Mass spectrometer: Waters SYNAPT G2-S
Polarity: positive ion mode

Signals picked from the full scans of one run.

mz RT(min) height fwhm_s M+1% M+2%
523.3008 5.32 4.9e2 57 - -
176.1075 5.32 4.9e2 130 - -
759.5629 5.32 4.7e2 174 - -
281.0989 5.32 4.2e2 32 - -
611.3591 5.32 3.3e2 28 - -
703.5135 5.32 3.2e2 28 - -
810.7534 5.32 3.2e2 70 - -
322.1375 5.32 3.0e2 32 - -
831.6966 5.38 5.2e2 37 - -
520.3344 5.38 4.9e2 77 - -
685.4372 5.38 4.7e2 49 - -
607.3886 5.38 4.4e2 65 - -
774.5927 5.38 4.3e2 32 - -
251.0468 5.38 3.4e2 49 - -
380.2942 5.38 3.3e2 40 - -
328.2120 5.38 2.7e2 60 - -
124.0872 5.46 6.3e2 49 - -
745.5520 5.46 5.7e2 89 - -
381.1107 5.46 4.6e2 17 - -
812.6047 5.46 4.3e2 28 - -
733.5317 5.46 4.0e2 53 - -
179.1483 5.46 4.0e2 24 - -
723.5181 5.46 4.0e2 28 - -
517.3454 5.46 3.7e2 37 - -
551.5026 5.52 4.4e2 122 - -
652.4059 5.52 3.8e2 60 - -
178.1230 5.52 3.8e2 72 - -
775.6286 5.52 3.7e2 78 - -
649.4194 5.52 3.5e2 69 - -
665.4579 5.52 3.3e2 37 - -
359.2389 5.52 2.4e2 20 - -
832.6724 5.60 7.0e2 49 - -
673.3394 5.60 6.6e2 145 - -
476.3052 5.60 6.1e2 199 - -
311.2052 5.60 4.4e2 102 - -
188.1281 5.60 4.4e2 97 - -
776.5725 5.60 3.9e2 107 - -
577.3345 5.60 3.0e2 33 - -
816.6591 5.65 6.4e2 73 - -
707.1288 5.65 6.2e2 102 - -
479.2750 5.65 4.4e2 77 - -
734.5315 5.65 4.4e2 49 - -
212.1648 5.65 4.2e2 82 - -
283.1744 5.65 4.0e2 85 - -
459.3055 5.65 2.6e2 45 - -
702.4072 5.73 6.5e2 72 - -
252.1709 5.73 6.2e2 15 - -
786.6055 5.73 5.1e2 105 - -
376.3563 5.73 5.1e2 207 - -
320.2926 5.73 3.5e2 45 - -
720.5066 5.73 3.4e2 25 - -
541.2597 5.79 6.3e2 114 - -
371.3283 5.79 5.6e2 89 - -
608.3900 5.79 5.3e2 80 - -
322.1333 5.79 4.8e2 60 - -
211.1802 5.79 4.1e2 35 - -
104.9924 5.79 3.9e2 60 - -
709.4433 5.79 3.5e2 40 - -
759.5817 5.79 3.2e2 52 - -
669.6205 5.79 2.9e2 73 - -
170.1658 5.85 5.8e2 109 - -
640.5830 5.85 5.5e2 118 - -
833.6759 5.85 3.6e2 37 - -
731.1236 5.93 5.6e2 40 - -
175.1438 5.93 5.3e2 40 - -
290.1735 5.93 5.1e2 49 - -
564.3593 5.93 4.8e2 64 - -
309.1870 5.93 4.8e2 89 - -
605.3950 5.93 4.0e2 60 - -
348.1578 5.93 3.9e2 65 - -
773.5723 5.93 3.6e2 28 - -
538.1621 5.93 3.5e2 57 - -
264.1958 5.93 3.2e2 44 - -
840.6201 5.93 3.0e2 40 - -
835.5934 5.99 5.7e2 77 - -
270.2201 5.99 5.0e2 33 - -
789.6149 5.99 3.6e2 45 - -
629.3111 6.07 6.1e2 85 - -
369.4291 6.07 3.6e2 57 - -
252.2055 6.13 4.1e2 89 - -
347.1701 6.13 4.1e2 37 - -
431.3900 6.13 3.4e2 73 - -
313.2731 6.13 3.4e2 49 - -
796.7370 6.13 3.2e2 37 - -
591.3843 6.13 2.8e2 35 - -
241.2371 6.21 6.6e2 37 - -
813.6012 6.21 6.0e2 57 - -
786.5891 6.21 4.2e2 62 - -
294.9262 6.21 4.2e2 60 - -
266.9999 6.21 3.9e2 44 - -
198.1601 6.21 3.4e2 53 - -
166.1336 6.21 3.3e2 28 - -
240.2079 6.21 3.1e2 33 - -
611.3539 6.21 3.0e2 40 - -
814.6367 6.27 6.3e2 127 - -
383.2453 6.27 6.0e2 52 - -
423.2197 6.27 5.8e2 37 - -
277.1915 6.27 5.0e2 110 - -
175.1446 6.27 4.5e2 45 - -
310.2181 6.27 4.2e2 28 - -
